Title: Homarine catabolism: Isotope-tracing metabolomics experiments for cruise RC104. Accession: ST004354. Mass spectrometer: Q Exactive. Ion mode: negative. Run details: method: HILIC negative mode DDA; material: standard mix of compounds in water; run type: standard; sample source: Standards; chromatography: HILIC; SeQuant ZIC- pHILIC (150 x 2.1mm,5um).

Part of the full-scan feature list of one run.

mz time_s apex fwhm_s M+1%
157.0105 642 1.3e4 14 -
222.0520 642 1.2e4 13 -
143.0703 642 1.1e4 17 -
125.8987 644 1.3e4 18 -
112.0392 644 1.2e4 24 -
134.9855 644 1.1e4 13 -
212.2367 646 4.7e4 6 -
230.9669 646 1.6e4 74 -
322.9182 646 1.5e4 16 -
202.0722 646 1.1e4 13 -
238.9484 647 1.9e4 91 -
120.0192 647 1.6e4 30 -
84.0191 647 1.4e4 13 -
173.0462 647 1.3e4 24 -
69.0082 647 1.2e4 12 -
135.0300 647 1.1e4 33 -
212.0389 647 9.7e3 13 -
61.0048 649 1.4e4 22 -
61.0086 649 1.2e4 12 -
199.9565 649 1.1e4 20 -
119.0603 649 1.0e4 26 -
134.0349 650 6.3e4 9 -
110.0348 650 5.7e4 10 -
131.0352 650 5.5e4 18 -
211.9115 650 4.1e4 19 -
66.0085 650 3.3e4 9 -
108.0191 650 3.0e4 13 -
177.0775 650 2.8e4 24 -
121.0396 650 2.7e4 10 -
76.9868 650 2.7e4 7 -
146.0350 650 2.0e4 19 -
116.0242 650 1.7e4 29 -
152.0456 650 1.7e4 21 -
161.0824 650 1.6e4 8 -
139.0502 650 1.5e4 22 -
107.0368 650 1.3e4 26 -
140.0455 650 1.2e4 9 -
61.0030 651 1.4e4 22 -
164.0456 651 1.2e4 17 -
92.9277 651 1.2e4 57 -
156.0557 652 1.1e4 18 -
157.0105 654 1.2e4 13 -
300.9241 654 1.1e4 22 -
235.0306 655 3.9e4 22 -
212.0185 655 2.9e4 23 -
61.1153 655 2.9e4 23 -
212.1327 655 2.3e4 23 -
272.9241 655 1.5e4 47 -
473.2828 655 1.1e4 19 -
251.9883 656 3.0e4 18 -
293.0449 656 2.9e4 18 -
114.9851 656 1.7e4 24 -
155.0162 656 1.7e4 9 -
135.9600 656 1.3e4 8 -
212.3617 656 1.1e4 24 -
98.4990 658 2.3e4 17 -
110.0429 658 1.8e4 13 -
212.1225 658 1.6e4 27 -
179.9965 658 1.5e4 11 -
267.9661 658 1.4e4 5 -
106.9425 659 5.7e4 6 -
121.0283 659 5.5e4 12 -
122.9746 659 2.8e4 14 -
107.9329 659 1.9e4 24 -
125.8990 659 1.5e4 14 -
184.0067 659 1.2e4 36 -
61.0361 660 4.2e4 15 -
175.9991 660 3.1e4 10 -
79.9561 660 2.3e4 13 -
209.9748 660 1.7e4 15 -
61.0257 660 1.6e4 29 -
211.7866 660 1.1e4 25 -
198.0070 660 1.1e4 9 -
133.0590 661 1.5e4 14 -
200.9531 661 1.2e4 46 -
233.9902 663 1.9e4 17 -
77.9683 663 1.6e4 15 -
61.0020 663 1.2e4 18 -
89.0132 663 9.9e3 12 -
82.0479 665 1.3e4 35 -
90.9323 668 2.9e4 43 -
61.9981 668 2.8e4 31 -
211.2800 669 4.2e4 27 -
121.0032 669 1.3e4 25 -
125.8990 669 1.0e4 16 -
103.9190 670 5.1e4 3 -
198.9555 670 3.9e4 138 -
158.0300 670 3.4e4 27 -
258.9441 670 1.7e4 51 -
154.9464 670 1.5e4 8 -
227.2011 670 1.2e4 13 -
78.9656 671 1.1e4 13 -
198.0229 673 1.0e4 13 -
163.0617 674 4.6e4 5 -
121.0508 674 4.3e4 13 -
114.0185 674 3.1e4 30 -
186.0778 674 3.0e4 13 -
96.0078 674 2.8e4 16 -
248.9731 674 2.3e4 51 -
172.0620 674 1.2e4 10 -
123.0188 674 1.2e4 15 -
96.9105 674 1.1e4 9 -
94.9126 674 1.0e4 9 -
248.9652 674 9.8e3 16 -
147.0667 675 3.7e4 14 -
93.0082 675 2.4e4 10 -
61.0046 675 1.9e4 27 -
202.0728 675 1.6e4 9 -
164.0456 675 1.0e4 10 -
165.0773 675 1.0e4 8 -
100.9449 677 2.2e4 19 -
109.0759 677 1.0e4 35 -
274.9447 678 1.3e4 16 -
168.0270 678 1.2e4 23 -
198.0780 679 2.3e4 20 -
116.0242 679 1.9e4 10 -
300.9240 679 1.9e4 13 -
119.0603 679 1.9e4 20 -
161.0823 679 1.8e4 9 -
243.0178 680 1.8e4 19 -
156.0558 680 1.4e4 10 -
139.9745 680 1.1e4 17 -
189.0775 681 2.6e4 16 -
134.0713 681 2.3e4 22 -
228.0696 681 1.9e4 101 -
110.0429 681 1.7e4 61 -
164.9970 681 1.4e4 16 -
127.0502 681 1.4e4 10 -
132.0192 681 1.3e4 19 -
139.0503 681 1.2e4 10 -
140.0455 681 1.1e4 28 -
166.0613 681 1.1e4 13 -
121.0283 683 4.5e4 19 -
244.0162 683 1.8e4 10 -
133.0397 683 1.5e4 25 -
92.0322 683 1.1e4 22 -
77.9683 683 1.1e4 26 -
220.9440 683 1.0e4 8 -
170.0447 684 1.9e4 11 -
208.9872 684 1.7e4 15 -
212.8736 685 4.4e4 12 -
144.0656 687 6.1e4 25 -
157.0609 687 5.2e4 13 -
268.0612 687 1.6e4 13 -
347.0590 688 3.8e4 15 -
228.0361 688 3.8e4 23 -
93.5233 688 3.2e4 16 -
186.0252 689 5.7e4 19 -
131.0352 689 5.0e4 7 -
108.0191 689 3.0e4 9 -
94.9630 689 2.9e4 43 -
177.0774 689 2.7e4 32 -
152.0456 689 1.9e4 16 -
116.0242 689 1.8e4 4 -
92.9660 689 1.1e4 11 -
184.0622 689 1.1e4 23 -
94.0034 689 1.1e4 16 -
194.9693 689 9.8e3 13 -
386.0358 690 2.7e4 16 -
147.0483 690 2.3e4 25 -
341.1086 690 1.2e4 6 -
160.9485 690 1.2e4 54 -
212.0175 692 2.9e4 59 -
103.0388 692 1.1e4 12 -
134.0461 693 3.8e4 21 -
66.0085 693 3.2e4 14 -
212.1229 693 1.9e4 123 -
135.0302 693 1.5e4 18 -
110.0236 693 1.1e4 29 -
211.9114 694 5.7e4 14 -
212.2365 694 5.2e4 19 -
63.9913 694 2.3e4 80 -
165.0772 694 1.3e4 13 -
157.0108 694 1.3e4 44 -
210.0381 694 1.3e4 10 -
702.0820 694 1.3e4 21 -
540.0538 695 6.2e4 17 -
684.0711 695 1.4e4 6 -
150.9371 695 1.1e4 11 -
212.1325 697 2.6e4 24 -
61.0262 697 2.2e4 13 -
121.0396 698 6.3e4 29 -
61.0361 698 4.6e4 9 -
265.0793 698 3.5e4 23 -
257.9472 698 1.8e4 87 -
129.0546 698 1.6e4 34 -
127.0502 698 1.3e4 19 -
207.9592 699 1.1e4 16 -
340.9164 699 1.0e4 13 -
61.0026 700 1.8e4 44 -
249.9726 700 1.8e4 19 -
161.0450 700 1.2e4 13 -
92.9744 700 1.0e4 33 -
247.0811 701 1.3e4 10 -
119.9749 701 1.2e4 22 -
305.0593 701 1.1e4 13 -
191.9816 703 5.5e4 23 17
131.0352 704 5.2e4 13 -
162.0664 704 3.9e4 14 -
138.0662 704 3.9e4 21 -
